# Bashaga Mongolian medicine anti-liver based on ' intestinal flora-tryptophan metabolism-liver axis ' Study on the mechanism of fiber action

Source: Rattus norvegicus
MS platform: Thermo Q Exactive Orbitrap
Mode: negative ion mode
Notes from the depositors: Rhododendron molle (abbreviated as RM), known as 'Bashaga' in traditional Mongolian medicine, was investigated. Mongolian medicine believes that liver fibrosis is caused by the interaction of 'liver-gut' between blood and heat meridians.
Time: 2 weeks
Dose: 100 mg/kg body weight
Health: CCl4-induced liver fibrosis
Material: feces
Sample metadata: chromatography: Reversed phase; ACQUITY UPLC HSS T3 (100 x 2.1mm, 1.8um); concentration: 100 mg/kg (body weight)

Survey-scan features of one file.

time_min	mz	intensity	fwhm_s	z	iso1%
4.78	291.1236	5.1e6	9	1	17
4.78	287.2225	1.7e6	9	1	17
4.78	197.8070	1.6e6	78	-	-
4.78	195.8100	1.3e6	76	-	-
4.78	199.8041	8.6e5	76	-	-
4.78	500.2973	7.3e5	11	1	29
4.78	565.2471	6.7e5	9	1	29
4.81	567.2989	2.8e6	11	1	32
4.81	473.2907	5.6e5	17	1	30
4.85	229.1439	2.3e7	9	1	13
4.85	503.3375	8.4e6	9	1	32
4.85	331.2487	5.5e6	15	1	19
4.85	225.1490	1.9e6	9	-	-
4.85	671.2748	1.7e6	11	1	40
4.85	251.1260	7.8e5	9	-	-
4.89	526.3203	2.0e6	9	1	33
4.89	257.0815	1.3e6	11	1	15
4.92	489.3218	1.4e6	11	1	32
4.96	453.2854	2.3e7	9	1	27
4.96	407.2798	1.4e7	11	1	26
4.96	375.1843	2.6e6	11	1	22
4.96	815.5665	1.9e6	9	1	57
4.96	143.8639	1.2e6	43	-	-
4.96	475.2674	1.2e6	11	1	29
4.96	485.2903	1.1e6	9	1	30
4.96	553.2102	9.3e5	9	1	25
4.96	409.1719	5.9e5	11	1	28
4.96	515.3010	5.4e5	11	1	30
4.99	471.3111	3.0e6	9	1	31
4.99	327.2174	1.1e6	11	1	18
4.99	517.3166	7.7e5	11	1	31
5.03	521.3479	8.2e5	11	1	35
5.07	477.3218	5.9e5	43	-	-
5.18	485.3267	9.5e5	9	1	37
5.18	243.8987	8.4e5	28	-	-
5.18	385.2381	6.7e5	13	1	28
5.21	421.2593	2.5e6	11	1	29
5.21	526.3202	1.7e6	11	1	31
5.21	267.1599	1.0e6	9	-	-
5.21	499.3063	7.3e5	9	1	32
5.21	551.2679	7.0e5	13	1	32
5.21	313.2381	5.9e5	11	1	18
5.21	186.8966	5.9e5	37	-	-
5.25	241.8984	4.4e6	28	-	-
5.25	195.9051	2.4e6	26	1	2
5.25	216.8762	1.2e6	48	-	-
5.25	579.2625	1.1e6	9	1	35
5.25	124.8899	6.5e5	37	-	-
5.29	473.3268	4.4e6	13	1	31
5.29	484.3024	3.6e6	9	1	28
5.29	387.2538	1.4e6	11	1	25
5.29	467.3125	1.1e6	9	1	26
5.29	433.2590	8.3e5	9	1	26
5.29	377.1999	8.0e5	15	1	20
5.29	553.3197	7.8e5	11	1	37
5.29	421.3069	7.0e5	9	1	26
5.29	435.2749	5.7e5	11	1	29
5.32	221.0812	1.8e6	9	1	14
5.32	475.3063	8.7e5	13	1	33
5.36	515.3009	2.9e6	11	1	34
5.36	389.2695	1.0e6	13	1	24
5.36	593.3338	8.4e5	9	1	35
5.39	487.3425	1.4e7	13	1	34
5.39	501.3218	6.2e6	11	1	32
5.39	359.2436	1.0e6	11	-	-
5.39	207.1018	6.7e5	9	-	-
5.43	329.2330	1.5e6	22	1	19
5.47	293.1756	1.5e6	9	1	17
5.50	193.0861	1.5e6	11	-	-
5.50	146.9374	7.5e5	56	-	-
5.54	451.2698	1.3e6	15	1	32
5.57	146.9647	2.7e6	19	-	-
5.57	498.2817	8.7e5	9	-	-
5.65	377.1999	1.4e6	13	1	23
5.65	596.3227	1.2e6	21	1	34
5.65	447.3111	9.5e5	11	1	39
5.65	565.2833	9.2e5	19	1	27
5.65	545.2783	6.5e5	11	-	-
5.65	553.2837	5.4e5	13	1	34
5.68	437.2902	1.8e8	8	1	27
5.68	391.2849	1.4e8	8	1	26
5.68	783.5764	8.1e7	8	1	50
5.68	539.3040	8.7e6	8	1	36
5.68	459.2724	7.6e6	8	1	28
5.68	537.2150	5.7e6	10	1	29
5.68	883.5009	4.4e6	10	1	54
5.68	567.2986	4.4e6	8	1	34
5.68	410.2308	2.0e6	11	1	22
5.68	805.5586	2.0e6	8	1	54
5.68	461.2909	1.5e6	10	1	30
5.68	162.8379	1.5e6	49	-	-
5.68	421.1896	1.3e6	8	-	-
5.68	879.6337	1.3e6	8	1	51
5.68	499.3058	1.3e6	10	1	41
5.68	126.9037	1.2e6	10	-	-
5.68	926.4826	1.1e6	10	1	83
5.68	449.3265	1.1e6	13	1	39
5.68	463.3063	9.8e5	26	1	28
5.68	409.2958	9.7e5	8	-	-
5.68	477.3214	9.0e5	13	1	29
